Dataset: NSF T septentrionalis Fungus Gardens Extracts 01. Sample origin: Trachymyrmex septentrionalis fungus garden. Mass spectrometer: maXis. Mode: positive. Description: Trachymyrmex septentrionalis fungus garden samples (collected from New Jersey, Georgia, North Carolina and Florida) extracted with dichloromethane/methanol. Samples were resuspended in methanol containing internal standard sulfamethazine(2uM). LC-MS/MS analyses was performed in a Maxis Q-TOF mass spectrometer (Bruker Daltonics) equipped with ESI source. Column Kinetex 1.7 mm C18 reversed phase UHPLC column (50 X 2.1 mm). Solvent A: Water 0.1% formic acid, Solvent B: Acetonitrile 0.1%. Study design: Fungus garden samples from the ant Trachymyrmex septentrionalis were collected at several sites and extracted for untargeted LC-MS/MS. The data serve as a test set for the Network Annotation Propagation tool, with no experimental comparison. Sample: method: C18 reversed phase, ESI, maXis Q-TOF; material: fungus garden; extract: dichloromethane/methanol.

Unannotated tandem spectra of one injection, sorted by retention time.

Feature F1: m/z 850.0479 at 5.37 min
strong (>30%): 299.2563 808.0016
medium (5-30%): 268.9197 285.2500 302.9504 392.0006 404.3616 457.0635 484.3293 526.1558 547.7480 559.9907 583.9944 650.6669 745.7847 808.9997 809.0411 809.4835

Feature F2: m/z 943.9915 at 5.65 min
strong (>30%): 943.9940
medium (5-30%): 260.1011 279.0789 280.9288 325.2129 334.0858 380.2462 468.9342 595.9579 648.9263 650.4675 651.8168 694.8285 708.9116 737.9009 824.1372 878.7269 924.9200

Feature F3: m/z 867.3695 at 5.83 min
strong (>30%): 453.1664
medium (5-30%): 454.1705 455.1682

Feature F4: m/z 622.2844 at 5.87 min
strong (>30%): 240.1773 322.1771 502.2359 562.2585 622.2874
medium (5-30%): 196.1202 309.2080 366.0346 376.7938 386.9969 393.9753 437.2047 441.0919 460.9848 481.2148 492.6792 530.0007 563.2625

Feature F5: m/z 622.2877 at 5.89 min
strong (>30%): 240.1680 241.1769 382.2018 437.1979 438.1984 442.2119 491.1129 502.2468 562.2569 563.2614 622.2809
medium (5-30%): 210.1219 230.0780 305.7010 505.2423 514.9666 529.2914 540.0015

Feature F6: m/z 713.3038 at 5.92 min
strong (>30%): 593.2418 594.2569 653.2766 713.3065
medium (5-30%): 181.1116 198.1517 225.1199 243.1606 271.1631 363.9258 381.1455 428.9621 533.2332 534.8486 599.0945 609.0187 641.3567 653.3251

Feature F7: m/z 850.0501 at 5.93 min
strong (>30%): 437.1983 808.0038
medium (5-30%): 210.1874 262.9275 299.2578 337.2101 438.1941 439.1916 575.4937 622.2862 630.9659 664.9962 690.9403 730.9434 763.2789 809.9907 816.3245 838.5623

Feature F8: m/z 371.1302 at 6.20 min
strong (>30%): 317.1406 335.1551 353.1623
medium (5-30%): 193.0219 215.1837 244.2147 274.0667 301.1115 318.1374 324.1587 327.1040 327.1741 331.2221 335.1208 336.1581 337.1583 354.1632 369.4258

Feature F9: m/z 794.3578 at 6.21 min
strong (>30%): 734.3372 794.3596
medium (5-30%): 175.0438 364.1898 393.1089 432.7086 434.2283 451.0198 461.5029 488.0360 491.9368 614.2984 620.1086 675.1660 675.3129 680.1629 692.9990 735.3772

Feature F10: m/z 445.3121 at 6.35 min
strong (>30%): 445.3121
medium (5-30%): 316.8872 383.1015 407.0599
weak (<5%): 190.0478 247.0175 338.8464 350.1599 355.1936 360.9118 378.8024 429.1184

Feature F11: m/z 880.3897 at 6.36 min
strong (>30%): 880.3899
medium (5-30%): 341.1498 461.0728 464.0572 496.0761 532.6652 557.1858 569.2728 642.7307 674.3150 718.9709 732.8481 738.0754 739.6182 779.1108 809.2210 820.3801 821.3771

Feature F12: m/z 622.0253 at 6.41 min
strong (>30%): 622.0267
medium (5-30%): 271.9198 291.2211 300.1730 393.0522 424.6740 455.2517 462.0261 468.4489 477.9857 488.9749 499.2068 503.1901 523.2010 540.0079 561.0264 595.7192 608.7754

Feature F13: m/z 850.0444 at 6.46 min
strong (>30%): 807.9975
medium (5-30%): 299.2591 382.3012 386.8083 421.8632 425.2505 506.6000 554.6428 557.2069 579.0104 587.9755 608.8663 639.3710 652.7061 705.7014 717.9659 769.2626 797.9793

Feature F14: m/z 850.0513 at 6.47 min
strong (>30%): 808.0126
medium (5-30%): 272.9212 283.2692 299.1216 338.8389 455.2286 478.3475 482.9087 491.2081 556.2750 569.0218 662.6093 676.9802 695.1058 711.9880 749.0718 811.3556 827.5827

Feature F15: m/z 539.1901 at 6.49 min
strong (>30%): 539.1876
medium (5-30%): 302.8590 303.0471 316.9858 330.8031 337.9837 347.1015 350.0062 354.9882 401.1734 426.9036 465.1329 482.8346 485.2929 498.2551 503.0707 537.2812

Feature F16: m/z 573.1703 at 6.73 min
strong (>30%): 573.1690
medium (5-30%): 191.0398 211.1479 246.9436 330.8941 332.8257 335.1368 344.0775 347.1966 352.8219 371.1695 402.9506 420.8000 429.1277 457.9399 487.0505 499.5154 505.1641

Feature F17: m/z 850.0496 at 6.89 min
strong (>30%): 807.9986
medium (5-30%): 209.1176 226.0320 300.2689 353.0027 462.0984 464.2346 553.5157 554.0857 556.5193 557.9172 571.0779 609.6984 682.2308 690.8502 692.8776 762.9857 809.0159

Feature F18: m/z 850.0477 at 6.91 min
strong (>30%): 808.0073
medium (5-30%): 184.0822 297.7912 299.2613 389.0837 390.7076 414.8098 508.1804 522.2951 594.0245 633.0840 637.3826 659.2815 677.0024 789.0561 792.3987 808.9937 835.0757

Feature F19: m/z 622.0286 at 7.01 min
strong (>30%): 622.0322
medium (5-30%): 251.0440 276.0775 287.9495 295.1147 395.1711 397.7087 415.9786 422.9622 443.1389 491.0233 511.1419 524.1122 540.0055 545.0887 563.1016 566.1980 620.3798

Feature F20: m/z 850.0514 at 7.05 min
strong (>30%): 808.0047
medium (5-30%): 179.1807 282.2395 306.7696 360.9527 373.0826 380.2393 436.2043 493.2504 522.7369 613.8747 627.7560 645.9086 646.8953 651.7983 750.7277 782.0678 789.4431

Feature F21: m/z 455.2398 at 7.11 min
strong (>30%): 455.2396
medium (5-30%): 256.9610 258.8929 286.1923 293.0477 329.1579 332.0225 337.1793 341.2568 368.9439 376.9388 399.7976 411.1669 428.6998

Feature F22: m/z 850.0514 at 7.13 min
strong (>30%): 808.0034
medium (5-30%): 291.2480 299.2591 301.2654 315.9775 461.0988 475.2570 480.0152 544.8231 549.1732 555.1908 570.8586 571.0988 619.3234 641.9620 646.1624 770.9670 846.3026

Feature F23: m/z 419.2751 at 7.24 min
strong (>30%): 241.1981 419.2725
medium (5-30%): 174.1372 198.0672 199.0637 264.0553 267.0349 291.1714 294.9629 358.1836 379.1290 380.1830 381.0355 383.1055 393.1938 394.1840 397.1869 417.2524

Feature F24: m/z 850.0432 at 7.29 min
strong (>30%): 808.0072
medium (5-30%): 192.9373 299.2517 364.2073 424.8958 497.5375 515.0200 523.4814 525.0178 529.2227 535.0461 542.2216 663.8149 791.3917 792.9521 807.4548 808.9897 836.4899

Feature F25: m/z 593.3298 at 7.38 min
strong (>30%): 593.3262
medium (5-30%): 196.0927 250.9544 298.1317 327.2184 351.2230 367.1475 381.1456 391.7580 409.0762 428.9896 491.4510 512.9765 546.2844 575.5265
weak (<5%): 337.1980 371.7727 555.1695

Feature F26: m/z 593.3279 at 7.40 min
strong (>30%): 593.3263
medium (5-30%): 202.9877 276.8825 283.2617 308.1532 318.7632 333.0043 334.1821 340.1277 409.9799 431.9626 439.2189 462.6886 475.3120 491.9043 532.3318
weak (<5%): 393.0038 413.7541

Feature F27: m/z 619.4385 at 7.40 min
strong (>30%): 619.4324
medium (5-30%): 197.1319 207.1046 225.1171 263.2005 268.1256 269.9323 297.9589 306.7712 374.6969 410.9643 434.9747 459.9267 540.0256 561.3098 578.2422 613.8320 617.4219

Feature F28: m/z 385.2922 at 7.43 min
strong (>30%): 385.2914
medium (5-30%): 169.0410 311.3118 312.8264 319.2650 323.1600 324.3250 325.2140 325.3252 379.0553
weak (<5%): 240.8527 369.0801 381.1716

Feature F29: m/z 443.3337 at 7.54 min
strong (>30%): 443.3338
medium (5-30%): 223.1007 251.0787 313.2082
weak (<5%): 203.0416 399.1389 425.3250

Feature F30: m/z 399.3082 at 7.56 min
strong (>30%): 399.3090
medium (5-30%): 189.1631 213.1628 359.1918 375.2498 377.2013 381.1982
weak (<5%): 256.9515 306.7560 321.2091 341.1730 377.6998 378.9041 395.4060

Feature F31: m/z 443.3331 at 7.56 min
strong (>30%): 443.3354
medium (5-30%): 195.0677 248.8004 253.1520 256.9063 260.9654 293.1007 297.0717 325.2218 328.1582 333.1482 363.2625 369.7960 427.2784
weak (<5%): 278.8509 295.0667 331.1326 340.3169

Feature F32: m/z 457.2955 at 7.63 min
strong (>30%): 457.2887
medium (5-30%): 180.1438 190.1230 205.8662 209.1209 226.1457 280.1262 280.1597 325.2065 364.2089 424.2267
weak (<5%): 237.1606 268.9116 342.2395 359.1896 372.2451 397.0632 401.3428

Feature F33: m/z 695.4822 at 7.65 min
strong (>30%): 523.4711
medium (5-30%): 181.1577 214.1637 239.2340 250.1618 325.2178 336.0437 345.0942 353.1215 410.7890 425.9866 449.1866 453.3499 510.2222 524.4750 538.2098 543.7668 622.0372

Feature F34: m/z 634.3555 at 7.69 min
strong (>30%): 278.1687 634.3549
medium (5-30%): 297.0651 309.3336 313.1150 321.1891 324.2566 339.1949 377.2273 378.1883 413.2434 462.2101 519.2596 522.2532 551.2932 553.2014 574.3207 632.5248

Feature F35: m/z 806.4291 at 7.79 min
strong (>30%): 313.1924 806.4285
medium (5-30%): 266.1881 291.9491 309.1124 314.2087 335.1772 366.7127 464.1133 498.7596 521.0806 552.2833 563.4528 686.4136 687.3704 713.3354 746.3993 747.4163

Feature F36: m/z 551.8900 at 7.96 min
strong (>30%): 183.1200 200.8586 201.0272 233.1696 249.1471 254.8220 283.2683 345.1795 377.2317 378.9679 389.2463 391.3188 434.8046 447.2923 451.1805 490.2757 497.2852 549.3287

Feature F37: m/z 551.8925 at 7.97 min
strong (>30%): 176.0688 282.1104 297.1330 313.2660 331.2082 340.0241 391.2685 440.2358 445.2674 447.2922 449.2809 451.6580 471.3732 475.0950 497.2964 505.3523 515.4150 545.3832

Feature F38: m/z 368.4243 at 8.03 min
strong (>30%): 368.4274
medium (5-30%): 195.9962 238.1077 254.7974 256.2967 257.3128 284.2964 302.0790 330.3257 359.7875

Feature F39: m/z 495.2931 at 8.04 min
strong (>30%): 176.0304 183.0635 185.0955 242.1512 245.9763 307.1170 337.1603 376.2614 378.1950 381.1486 435.2740 484.0111 493.2792 493.4510 495.2977
medium (5-30%): 268.0554 336.2611 441.7899

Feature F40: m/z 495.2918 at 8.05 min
strong (>30%): 185.0824 208.1377 239.1560 278.1456 321.1335 323.1409 324.1438 379.2093 381.1701 412.2892 433.2666 435.2757 493.2785 495.2869
medium (5-30%): 280.1283 325.1335 368.2380 404.2649

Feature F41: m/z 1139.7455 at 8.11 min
strong (>30%): 563.5032 564.5007
medium (5-30%): 237.1489 326.2813 382.0070 549.4844 555.2589 573.2215 575.4926 576.5180 577.5270 598.7304 599.2445 745.4189 768.8269 791.4305 874.8301 1137.2866

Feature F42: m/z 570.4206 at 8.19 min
strong (>30%): 368.3535
medium (5-30%): 215.1702 218.1545 266.1402 311.2901 328.3165 331.2086 369.3595 372.8393 396.3734 447.0168 447.2952 448.2831 487.3237 505.3300 513.3572 561.3565 568.4611

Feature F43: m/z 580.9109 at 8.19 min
strong (>30%): 253.1127 309.2714 313.1957 318.1732 322.1328 324.2964 348.2169 368.2764 368.7361 382.1961 390.2577 405.7880 421.2617 448.2873 462.0220 500.3040 563.3771 578.3678

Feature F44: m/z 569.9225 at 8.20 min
strong (>30%): 368.3518
medium (5-30%): 223.0637 266.1391 267.1518 321.1727 331.2141 364.2124 369.3553 371.2498 390.2554 394.3669 405.2784 444.6936 447.2924 450.4180 484.1623 505.3422 564.3820

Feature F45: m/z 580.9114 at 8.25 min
strong (>30%): 211.0961 237.1592 311.2521 313.1995 335.1229 359.2425 382.2371 389.2416 417.1096 447.2941 470.1967 487.2281 505.3246 544.7532 560.9614 563.3814 575.3330 578.3961

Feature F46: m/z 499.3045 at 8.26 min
strong (>30%): 499.3028
medium (5-30%): 197.0832 236.1319 237.1337 253.1741 253.8927 325.2233 368.3300
weak (<5%): 176.0262 208.9725 246.1374 253.1244 270.8652 297.8540 369.0976 441.3003

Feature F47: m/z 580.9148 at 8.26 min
strong (>30%): 233.1730 243.1019 281.1426 290.9196 307.1699 331.2134 368.8998 372.2464 389.2488 390.2460 430.2943 434.6833 447.2940 465.9882 471.2639 487.3194 505.3392 519.3613

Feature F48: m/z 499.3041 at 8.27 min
strong (>30%): 499.3021
medium (5-30%): 181.1202 236.1283 237.1298 238.1423 253.1765 254.1918 460.8203
weak (<5%): 208.1375 282.8095 285.1922 307.2466 348.9337 411.0157

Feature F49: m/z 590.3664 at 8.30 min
strong (>30%): 262.1401 530.3541 590.3678
medium (5-30%): 189.1483 216.1001 231.1342 260.8694 277.1423 279.1588 280.1544 283.1668 288.1701 418.2344 474.2799 478.2419 531.3532 587.5463 588.3885

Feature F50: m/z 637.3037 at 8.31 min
strong (>30%): 393.0865 525.1829 581.2435 582.2405
medium (5-30%): 337.0207 394.0854 469.1274 526.1796 583.2452 637.3114
weak (<5%): 295.1080

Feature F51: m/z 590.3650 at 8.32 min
strong (>30%): 280.1586 531.3452 590.3645
medium (5-30%): 184.1292 205.0817 209.1290 219.1273 223.0923 234.1468 253.1489 262.1384 310.0654 370.7026 452.3456 530.3461 533.2469 534.2991 588.5427

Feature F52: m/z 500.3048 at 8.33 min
strong (>30%): 208.1342 216.1031 236.1261 254.1333 390.1836 500.3051
medium (5-30%): 190.1175 218.1169 243.0409 257.0976 264.1343 266.8342 274.1086 319.2231 337.2938 429.2028 442.1911 444.3101

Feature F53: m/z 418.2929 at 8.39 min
strong (>30%): 418.2919
medium (5-30%): 129.0711 246.2429 260.0145 266.9510 268.3055 306.1677 307.0887 307.1686 372.7159 377.0970 404.0685 416.2839

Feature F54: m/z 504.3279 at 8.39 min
strong (>30%): 332.1801 444.3043 504.3255
medium (5-30%): 180.1418 190.1265 234.1107 236.1309 237.1351 249.1052 254.1360 255.1380 310.2029 330.1762 336.1292 390.1835 392.2166 445.3154 447.3679

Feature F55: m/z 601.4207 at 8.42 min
strong (>30%): 197.1142 234.1700 236.1599 239.0870 249.2228 251.1786 294.0723 373.8168 389.2524 409.2957 410.2853 419.2967 530.8022 543.3798 544.3829 563.3839 575.5189 599.3583

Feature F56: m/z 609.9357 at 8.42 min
strong (>30%): 308.9342 316.1187 355.0621 371.2330 389.2506 445.0594 504.9663 505.3273 525.3550 547.4744 554.2513 561.3606 563.3812 567.1132 571.2931 575.3477 607.3584 608.3857

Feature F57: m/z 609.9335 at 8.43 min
strong (>30%): 233.1752 234.1257 265.0325 371.2448 389.2525 435.2982 445.3192 447.2957 464.1998 467.3372 549.3505 561.3611 586.3846 607.3461
medium (5-30%): 265.0640 326.2780 419.2739 548.2014

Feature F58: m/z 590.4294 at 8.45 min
strong (>30%): 208.0856 233.1774 234.1509 262.1395 280.1495 302.1397 309.2347 345.1425 403.9412 462.2586 530.3457 531.3299 531.3514 569.5275 570.5350 571.5352 588.3569 588.8627

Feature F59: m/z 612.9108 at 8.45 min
strong (>30%): 612.9059
medium (5-30%): 226.1427 289.1107 331.2043 359.3459 363.2088 372.2363 389.2451 390.2566 411.1168 445.2835 447.3001 505.3284 506.3342 554.3912 555.3094 563.3812 610.3519

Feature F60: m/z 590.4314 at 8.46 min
strong (>30%): 205.1243 232.9774 281.1460 282.1464 332.3041 357.2383 405.1358 502.3160 530.3464 532.3558 569.5323 570.5349 571.5367 588.3420
medium (5-30%): 242.1514 280.1478 428.6692 527.9059

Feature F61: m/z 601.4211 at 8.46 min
strong (>30%): 269.1489 287.1823 297.0958 321.1580 324.2669 329.1903 331.2108 367.2703 389.2460 410.2630 447.2929 503.3233 505.3329 506.3378 521.3881 533.9728 543.3796 544.3789

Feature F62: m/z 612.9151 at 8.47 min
strong (>30%): 612.9081
medium (5-30%): 190.1713 204.0574 301.2069 363.8914 387.2362 389.2475 390.2610 397.0219 447.2921 463.0896 499.3693 506.3510 559.2519 603.4025 609.9017 610.3312 611.3892

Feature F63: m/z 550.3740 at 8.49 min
strong (>30%): 217.1182 235.1408 258.1457 276.1591 378.2204
medium (5-30%): 190.1271 259.1599 260.0680 322.1611 324.1709 379.2198 392.2389 393.2556 433.0013 434.2838 547.3742 547.5093 548.3749

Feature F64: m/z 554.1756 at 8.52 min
strong (>30%): 223.0668 225.0437 239.1414 285.0093 299.0623 355.0691
medium (5-30%): 224.0621 226.0443 227.0190 240.1499 266.9987 281.0509 300.0635 301.0645 303.0163 356.0716 357.0641 359.0229

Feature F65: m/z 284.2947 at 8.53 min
strong (>30%): 284.2923
medium (5-30%): 189.0422 200.2132 215.1359 245.1250 282.2095
weak (<5%): 214.2128

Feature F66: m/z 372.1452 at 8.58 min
strong (>30%): 260.0200 316.0849 372.1427
medium (5-30%): 191.1461 220.2271 261.0270 262.0814 267.0138 283.0992 285.0058 294.0580 309.1488 314.1614 317.0932 318.0791 369.3693 370.3080
weak (<5%): 317.9865

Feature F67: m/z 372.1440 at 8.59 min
strong (>30%): 260.0162 316.0821
medium (5-30%): 166.9861 179.0968 191.1446 207.0750 260.9127 261.0284 266.9997 287.0077 292.1679 313.3057 317.0798 318.0832 335.2884 369.3294 370.3124 372.1461

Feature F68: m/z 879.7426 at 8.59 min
strong (>30%): 879.7338
medium (5-30%): 289.1772 299.1278 313.2722 328.2327 453.0260 505.8781 553.2394 556.9093 577.5098 597.5082 601.5084 603.5265 623.5081 633.4328 739.4496 833.7474 835.6055

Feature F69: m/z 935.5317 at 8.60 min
strong (>30%): 933.5174 935.5270
medium (5-30%): 259.1509 264.1378 372.1740 398.2387 435.7387 436.8500 481.9877 488.2733 653.5032 731.0376 758.9812 764.5602 877.9230 879.7526 905.8951 908.9796

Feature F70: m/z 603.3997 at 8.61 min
strong (>30%): 603.4055
medium (5-30%): 250.1413 275.1585 288.1216 307.2526 317.1977 325.2084 337.0925 345.2198 358.1703 431.2586 437.2454 443.0555 464.2805 543.3680 544.3755 545.3838 601.3658

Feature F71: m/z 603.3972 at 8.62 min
strong (>30%): 603.3945
medium (5-30%): 207.1323 243.1053 243.1950 251.1068 273.1234 279.2182 285.2515 326.2065 388.2675 447.3144 465.3638 487.3126 517.3714 543.3759 570.3210 576.3931 601.4786

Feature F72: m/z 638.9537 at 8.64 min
strong (>30%): 197.1187 210.1508 312.1579 323.1469 337.0952 339.2112 367.2729 389.2473 409.3369 447.2887 505.3114 506.3296 523.4576 547.3014 563.3696 581.2430 606.6211 636.6570

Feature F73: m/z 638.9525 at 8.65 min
strong (>30%): 338.9767 347.1999 367.2717 390.2554 411.2851 426.3215 447.2942 518.2167 556.4010 561.3669 566.4171 603.3624 604.2469 619.4061 622.4565 635.4199 636.4122 637.2755

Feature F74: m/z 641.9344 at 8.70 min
strong (>30%): 389.2556 563.3799 641.9379
medium (5-30%): 172.0950 255.1606 310.1987 312.2996 340.1766 351.8737 364.1648 393.1772 445.3096 447.2945 505.3358 523.4747 541.3035 549.2779 622.4181
